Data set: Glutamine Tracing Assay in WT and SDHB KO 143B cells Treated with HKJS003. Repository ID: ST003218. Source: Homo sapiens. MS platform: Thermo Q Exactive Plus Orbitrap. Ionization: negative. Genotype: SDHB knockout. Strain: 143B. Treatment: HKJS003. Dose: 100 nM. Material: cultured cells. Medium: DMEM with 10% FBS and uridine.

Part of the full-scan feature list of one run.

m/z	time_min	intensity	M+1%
277.074	7.81	8.6e4	-
471.079	7.81	8.5e4	-
236.105	7.81	8.0e4	-
222.078	7.81	6.4e4	-
268.095	7.81	5.9e4	-
296.057	7.81	5.7e4	-
386.964	7.81	5.4e4	-
358.126	7.81	5.3e4	-
248.919	7.82	2.6e5	-
260.980	7.82	1.5e5	-
258.982	7.82	1.2e5	-
353.014	7.82	1.1e5	-
297.053	7.82	9.5e4	-
355.011	7.82	8.4e4	-
88.003	7.84	3.1e5	-
169.833	7.84	1.8e5	-
369.121	7.84	1.3e5	-
146.045	7.84	1.1e5	-
403.082	7.84	9.8e4	-
136.862	7.84	7.5e4	-
291.927	7.84	6.9e4	-
136.891	7.86	2.8e5	-
329.006	7.86	2.3e5	-
295.055	7.86	2.1e5	-
269.212	7.86	1.6e5	-
295.007	7.86	1.5e5	-
238.128	7.86	1.0e5	-
140.071	7.86	8.8e4	-
275.000	7.86	8.1e4	-
191.019	7.86	7.0e4	-
293.010	7.86	4.2e5	-
330.003	7.86	1.4e5	-
331.001	7.86	1.4e5	-
686.100	7.86	7.3e4	33
214.073	7.88	3.2e5	-
178.006	7.88	2.2e5	-
136.990	7.88	2.1e5	-
110.024	7.88	1.9e5	-
123.019	7.88	1.9e5	-
89.013	7.88	1.5e5	-
135.019	7.88	1.1e5	-
445.083	7.88	1.1e5	-
215.093	7.88	1.1e5	-
223.074	7.88	1.0e5	-
285.271	7.88	9.9e4	-
191.093	7.88	9.8e4	-
282.111	7.88	8.2e4	-
227.069	7.88	7.1e4	-
257.079	7.88	6.7e4	-
491.232	7.88	5.8e4	-
244.120	7.88	5.5e4	-
233.104	7.88	5.4e4	-
225.089	7.89	2.3e5	-
228.089	7.89	2.3e5	-
293.029	7.89	1.3e5	-
230.105	7.89	1.3e5	-
350.031	7.89	6.0e4	-
231.088	7.89	5.9e4	-
331.555	7.89	5.5e4	-
239.068	7.89	5.3e4	-
147.067	7.91	4.8e5	-
85.028	7.91	4.6e5	-
189.077	7.91	4.3e5	-
187.062	7.91	4.2e5	-
198.078	7.91	4.0e5	-
172.062	7.91	3.9e5	-
160.051	7.91	3.5e5	-
149.046	7.91	3.5e5	-
202.073	7.91	3.4e5	-
144.056	7.91	3.4e5	-
173.046	7.91	3.2e5	-
116.024	7.91	3.0e5	-
146.035	7.91	2.9e5	-
184.062	7.91	2.7e5	-
305.104	7.91	2.6e5	-
119.024	7.91	2.5e5	-
183.067	7.91	2.3e5	-
201.077	7.91	2.3e5	-
158.046	7.91	2.3e5	-
190.073	7.91	2.3e5	-
142.050	7.91	2.1e5	-
188.057	7.91	2.1e5	-
96.008	7.91	1.9e5	-
211.073	7.91	1.9e5	-
174.066	7.91	1.8e5	-
135.055	7.91	1.8e5	-
191.057	7.91	1.8e5	-
237.089	7.91	1.7e5	-
156.056	7.91	1.7e5	-
212.094	7.91	1.6e5	-
199.062	7.91	1.6e5	-
205.072	7.91	1.6e5	-
169.051	7.91	1.5e5	-
178.061	7.91	1.5e5	-
229.084	7.91	1.5e5	-
204.088	7.91	1.5e5	-
253.217	7.91	1.5e5	9
203.093	7.91	1.5e5	-
151.050	7.91	1.4e5	-
242.104	7.91	1.4e5	-
255.100	7.91	1.3e5	-
158.071	7.91	1.3e5	-
96.055	7.91	1.3e5	-
142.040	7.91	1.3e5	-
226.073	7.91	1.2e5	-
546.173	7.91	1.2e5	-
177.041	7.91	1.2e5	-
176.082	7.91	1.1e5	-
105.037	7.91	1.0e5	-
257.240	7.91	1.0e5	-
108.044	7.91	1.0e5	-
170.046	7.91	1.0e5	-
164.082	7.91	9.9e4	-
378.137	7.91	8.5e4	-
145.086	7.91	8.2e4	-
412.087	7.91	8.0e4	-
249.089	7.91	7.8e4	-
230.068	7.91	7.6e4	-
264.100	7.91	7.3e4	-
110.975	7.91	7.1e4	-
270.111	7.91	5.9e4	-
245.095	7.91	5.4e4	-
271.228	7.91	6.6e4	-
72.008	7.93	3.7e5	-
239.105	7.93	1.9e5	-
200.053	7.93	1.8e5	-
103.039	7.93	1.0e5	-
329.040	7.93	8.1e4	-
257.116	7.93	7.5e4	-
269.116	7.93	7.3e4	-
246.100	7.93	6.8e4	-
234.099	7.93	6.4e4	-
330.038	7.93	6.3e4	-
227.093	7.93	5.6e4	-
460.107	7.93	5.6e4	-
78.958	7.95	4.4e5	-
430.157	7.95	2.6e5	17
271.102	7.95	2.4e5	-
249.109	7.95	1.5e5	-
194.049	7.95	1.5e5	-
256.120	7.95	1.4e5	-
119.047	7.95	1.3e5	-
312.047	7.95	1.3e5	-
163.039	7.95	9.3e4	-
295.102	7.95	8.9e4	-
293.137	7.95	7.0e4	-
547.169	7.96	5.2e5	-
499.148	7.96	7.1e4	-
139.984	7.98	3.0e5	-
217.036	7.98	1.5e5	-
100.003	7.98	1.2e5	-
91.039	7.98	9.6e4	-
254.105	7.98	6.1e4	-
466.168	7.98	6.1e4	-
370.113	7.98	5.4e4	-
211.083	8.00	4.1e5	-
108.019	8.00	3.7e5	-
99.019	8.00	2.9e5	-
192.988	8.00	2.6e5	-
134.071	8.00	1.9e5	-
108.056	8.00	1.8e5	-
120.019	8.00	1.7e5	-
97.039	8.00	1.7e5	-
139.050	8.00	1.6e5	-
115.014	8.00	1.4e5	-
165.077	8.00	1.3e5	-
98.035	8.00	1.1e5	-
549.175	8.00	1.1e5	-
84.019	8.00	9.9e4	-
397.116	8.00	9.3e4	-
367.081	8.00	9.0e4	-
74.992	8.00	8.9e4	-
353.090	8.00	8.8e4	-
191.067	8.00	8.5e4	-
158.035	8.00	8.4e4	-
417.188	8.00	7.3e4	-
199.097	8.00	6.7e4	-
463.094	8.00	6.1e4	-
115.003	8.00	5.8e4	-
310.115	8.02	4.9e5	15
162.076	8.02	3.2e5	-
155.058	8.02	2.2e5	-
138.066	8.02	2.1e5	-
111.055	8.02	2.1e5	-
108.038	8.02	1.8e5	-
110.071	8.02	1.8e5	-
125.023	8.02	1.6e5	-
119.060	8.02	1.5e5	-
76.003	8.02	1.5e5	-
96.055	8.02	1.4e5	-
307.115	8.02	1.4e5	-
167.011	8.02	1.3e5	-
135.030	8.02	1.2e5	-
258.100	8.02	1.2e5	-
244.084	8.02	1.1e5	-
118.055	8.02	1.0e5	-
228.064	8.02	9.7e4	-
138.019	8.02	8.3e4	-
199.062	8.02	8.0e4	-
271.095	8.02	6.2e4	-
314.113	8.03	7.4e4	-
304.106	8.03	5.4e4	-
436.159	8.05	4.7e5	-
152.995	8.05	4.0e5	-
93.045	8.05	2.6e5	-
181.027	8.05	2.5e5	-
230.019	8.05	1.6e5	-
428.215	8.05	1.6e5	-
644.268	8.05	1.1e5	-
241.072	8.05	1.1e5	-
113.060	8.05	9.5e4	-
693.262	8.05	9.5e4	21
282.092	8.05	9.3e4	-
141.091	8.05	8.7e4	-
366.049	8.05	6.8e4	-
354.073	8.05	6.7e4	-
358.127	8.05	6.3e4	-
349.162	8.05	6.3e4	-
295.073	8.05	6.2e4	-
319.091	8.05	2.0e5	-
513.199	8.05	1.2e5	-
300.086	8.05	8.5e4	-
316.117	8.07	4.6e5	-
125.000	8.07	2.9e5	-
346.127	8.07	2.0e5	-
282.066	8.07	1.9e5	9
95.013	8.07	1.7e5	-
94.029	8.07	1.5e5	-
127.075	8.07	1.2e5	-
117.074	8.07	1.2e5	-
228.990	8.07	1.1e5	-
442.125	8.07	8.8e4	-
262.084	8.07	7.4e4	-
102.027	8.07	6.8e4	-
111.008	8.07	6.0e4	-
294.070	8.08	5.1e5	-
418.149	8.08	8.6e4	-
437.162	8.08	8.5e4	-
238.108	8.08	6.4e4	-
131.090	8.10	2.9e5	-
359.120	8.10	2.3e5	-
411.165	8.10	1.9e5	-
99.008	8.10	1.2e5	-
213.016	8.10	1.2e5	-
575.199	8.10	1.0e5	-
385.116	8.10	8.9e4	-
376.138	8.10	8.1e4	-
227.992	8.10	7.7e4	-
318.115	8.10	7.7e4	-
305.124	8.10	1.2e5	-
317.112	8.10	9.3e4	-
317.120	8.10	6.1e4	-
225.061	8.12	3.3e5	-
288.076	8.12	1.6e5	-
72.992	8.12	1.2e5	-
548.173	8.12	1.1e5	-
97.028	8.12	1.1e5	-
123.044	8.12	1.0e5	-
382.551	8.12	1.0e5	-
365.051	8.12	8.6e4	-
403.195	8.12	8.4e4	-
227.104	8.12	8.1e4	-
128.071	8.12	6.9e4	-
246.076	8.12	6.7e4	-
279.233	8.12	6.5e4	-
295.043	8.12	6.4e4	-
235.170	8.12	5.7e4	-
213.186	8.14	1.7e5	-
117.055	8.14	1.3e5	-
408.172	8.14	1.1e5	-
402.165	8.14	1.1e5	-
116.927	8.14	1.1e5	-
162.048	8.14	8.0e4	-
269.133	8.14	7.5e4	-
348.107	8.14	7.5e4	-
333.059	8.14	7.2e4	-
278.116	8.14	5.7e4	-
224.042	8.14	5.4e4	-
250.085	8.14	5.4e4	-
311.110	8.14	5.4e4	-
325.125	8.15	2.9e5	-
666.279	8.15	1.6e5	-
638.214	8.15	9.6e4	23
571.229	8.15	7.0e4	-
426.131	8.15	5.3e4	-
304.071	8.17	3.1e5	-
427.126	8.17	3.0e5	20
331.132	8.17	2.5e5	-
133.991	8.17	2.2e5	-
209.094	8.17	1.7e5	-
313.122	8.17	1.6e5	-
392.158	8.17	1.6e5	-
503.179	8.17	7.2e4	-
377.122	8.17	5.6e4	-
278.981	8.17	5.5e4	-
555.155	8.17	1.6e5	13
554.159	8.17	8.1e4	-
264.100	8.17	6.3e4	-
374.093	8.17	6.1e4	-
584.238	8.17	6.1e4	-
146.064	8.19	4.8e5	-
152.131	8.19	3.8e5	-
213.089	8.19	3.3e5	-
119.024	8.19	3.1e5	-
174.067	8.19	1.5e5	-
159.030	8.19	1.4e5	-
229.084	8.19	1.4e5	-
191.093	8.19	1.0e5	-
222.079	8.19	9.6e4	-
257.116	8.19	9.4e4	-
407.080	8.19	9.4e4	-
438.137	8.19	8.7e4	-
501.179	8.19	1.1e5	-
506.125	8.19	6.0e4	-
556.174	8.19	5.8e4	-
502.175	8.21	4.0e5	-
103.034	8.21	3.0e5	-
165.019	8.21	2.1e5	-
139.050	8.21	1.9e5	-
382.048	8.21	1.7e5	-
364.092	8.21	1.5e5	-
83.013	8.21	1.4e5	-
124.039	8.21	1.4e5	-
382.104	8.21	1.3e5	-
137.986	8.21	9.4e4	-
432.130	8.21	8.9e4	-
250.095	8.21	8.7e4	-
238.073	8.21	7.4e4	-
254.116	8.21	7.4e4	-
349.047	8.21	7.4e4	-
458.127	8.21	5.9e4	-
322.112	8.22	5.9e4	-
87.044	8.24	3.1e5	-
73.028	8.24	2.4e5	-
219.064	8.24	2.0e5	-
447.126	8.24	1.8e5	11
464.141	8.24	1.7e5	-
340.122	8.24	1.4e5	-
305.065	8.24	1.2e5	-
245.078	8.24	9.7e4	-
492.120	8.24	9.2e4	-
250.026	8.24	9.1e4	-
347.053	8.24	7.8e4	-
311.296	8.24	6.7e4	-
482.201	8.24	5.8e4	-
299.149	8.24	5.7e4	-
357.141	8.24	5.7e4	-
396.006	8.24	5.6e4	-
221.077	8.24	5.4e4	-
471.070	8.24	6.8e4	-
228.089	8.26	3.6e5	-
150.078	8.26	2.7e5	-
326.131	8.26	1.7e5	-
146.024	8.26	1.6e5	-
230.105	8.26	1.5e5	-
267.100	8.26	1.4e5	-
122.024	8.26	1.3e5	-
241.012	8.26	1.3e5	-
255.240	8.26	1.3e5	-
232.084	8.26	1.2e5	-
266.116	8.26	1.1e5	-
253.084	8.26	1.1e5	-
320.124	8.26	1.1e5	-
252.101	8.26	1.1e5	-
298.142	8.26	1.1e5	-
285.112	8.26	8.5e4	-
499.052	8.26	8.4e4	-
335.095	8.26	8.4e4	-
294.112	8.26	8.4e4	-
276.101	8.26	7.9e4	-
229.073	8.26	7.6e4	-
286.978	8.26	7.4e4	-
263.105	8.26	7.0e4	-
270.066	8.26	6.7e4	-
273.111	8.26	6.7e4	-
281.116	8.26	6.0e4	-
332.174	8.26	5.8e4	-
517.140	8.26	5.8e4	-
296.126	8.26	5.5e4	-
787.118	8.28	4.9e5	-
152.096	8.28	4.5e5	-
152.055	8.28	4.1e5	-
125.003	8.28	4.0e5	-
133.064	8.28	3.5e5	-
103.047	8.28	2.5e5	-
464.179	8.28	2.4e5	27
514.153	8.28	2.2e5	40
321.123	8.28	2.0e5	-
218.103	8.28	1.8e5	-
117.074	8.28	1.7e5	-
73.568	8.28	1.1e5	-
90.031	8.28	8.6e4	-
364.060	8.28	7.8e4	-
437.117	8.28	7.0e4	-
321.077	8.28	6.8e4	-
281.102	8.28	6.8e4	-
441.147	8.28	6.8e4	-
330.131	8.28	6.6e4	-
521.034	8.28	6.2e4	-
152.046	8.31	5.1e5	-
